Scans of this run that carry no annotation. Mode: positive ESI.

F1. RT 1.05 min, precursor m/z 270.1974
strong (>30%): 183.150 211.146
medium (5-30%): 98.060 113.110 138.128 141.103 166.124 184.153 212.150 270.196
weak (<5%): 210.166 253.161

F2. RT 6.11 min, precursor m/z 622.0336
strong (>30%): 622.033
medium (5-30%): 299.261 413.977 475.997 477.991 540.011 558.021
weak (<5%): 155.015 245.945 269.940 274.935 289.951 290.929 300.264 311.954 331.956 351.967 373.970 393.978 415.977 437.192 455.990 478.991

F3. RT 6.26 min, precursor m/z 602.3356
strong (>30%): 299.260
medium (5-30%): 188.094 300.263 518.285

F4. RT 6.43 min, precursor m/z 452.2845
strong (>30%): 311.261
medium (5-30%): 280.266 312.264
weak (<5%): 155.014 219.212 237.223 281.270 313.268

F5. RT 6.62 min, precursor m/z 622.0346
strong (>30%): 622.030
medium (5-30%): 393.967 475.995 477.986 540.004 558.019
weak (<5%): 125.991 247.933 269.936 287.953 289.942 290.929 291.942 329.959 331.956 333.952 336.955 351.959 373.965 391.975 395.966 413.979 415.973 455.989 541.005

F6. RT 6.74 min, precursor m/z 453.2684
strong (>30%): 313.275
medium (5-30%): 257.248 282.284 311.260 314.277
weak (<5%): 283.283

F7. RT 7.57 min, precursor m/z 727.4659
strong (>30%): 727.460
weak (<5%): 195.005

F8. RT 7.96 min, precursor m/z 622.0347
strong (>30%): 622.030
medium (5-30%): 477.987 540.008 558.016
weak (<5%): 267.944 269.939 274.936 289.945 290.933 291.939 311.952 331.958 349.173 351.962 352.947 353.958 373.966 391.979 393.972 413.974 415.975 455.989 457.982 475.995 478.988 541.010

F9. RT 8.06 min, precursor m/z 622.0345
strong (>30%): 622.030
medium (5-30%): 393.971 477.989 540.007 558.014
weak (<5%): 125.991 269.939 287.947 289.950 290.931 297.241 309.955 331.955 349.183 351.959 373.966 413.976 415.973 455.987 457.982 475.995 541.004

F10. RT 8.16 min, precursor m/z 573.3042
strong (>30%): 573.299
medium (5-30%): 139.085 267.133 332.087 333.094 443.237
weak (<5%): 196.097 237.123 268.135 334.087 405.111 444.248 499.229 555.289

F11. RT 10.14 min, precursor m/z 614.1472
strong (>30%): 223.066 225.045 267.000 285.011 299.062 355.069 356.071 359.030
medium (5-30%): 149.046 167.055 207.034 224.067 226.047 227.037 268.000 268.992 281.053 282.055 286.012 287.009 300.064 301.061 303.025 341.021 357.068 360.029 361.028 371.100

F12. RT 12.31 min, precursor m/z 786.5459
strong (>30%): 124.088 495.265 551.328
medium (5-30%): 123.092 125.085 439.201 496.265 552.331 607.391 608.391 663.450
weak (<5%): 383.142 440.213 553.333 609.398 664.454

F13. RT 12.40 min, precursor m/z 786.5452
strong (>30%): 124.088 495.263 551.324
medium (5-30%): 123.094 125.087 439.206 496.270 552.333 607.392 608.395 663.450
weak (<5%): 440.206

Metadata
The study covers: Xanthomonas retroflexus, Paenibacillus amylolyticus
Acquired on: microTOF LC
Time: 24 h
Extract: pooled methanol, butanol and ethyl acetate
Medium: 50% tryptic soy agar
Data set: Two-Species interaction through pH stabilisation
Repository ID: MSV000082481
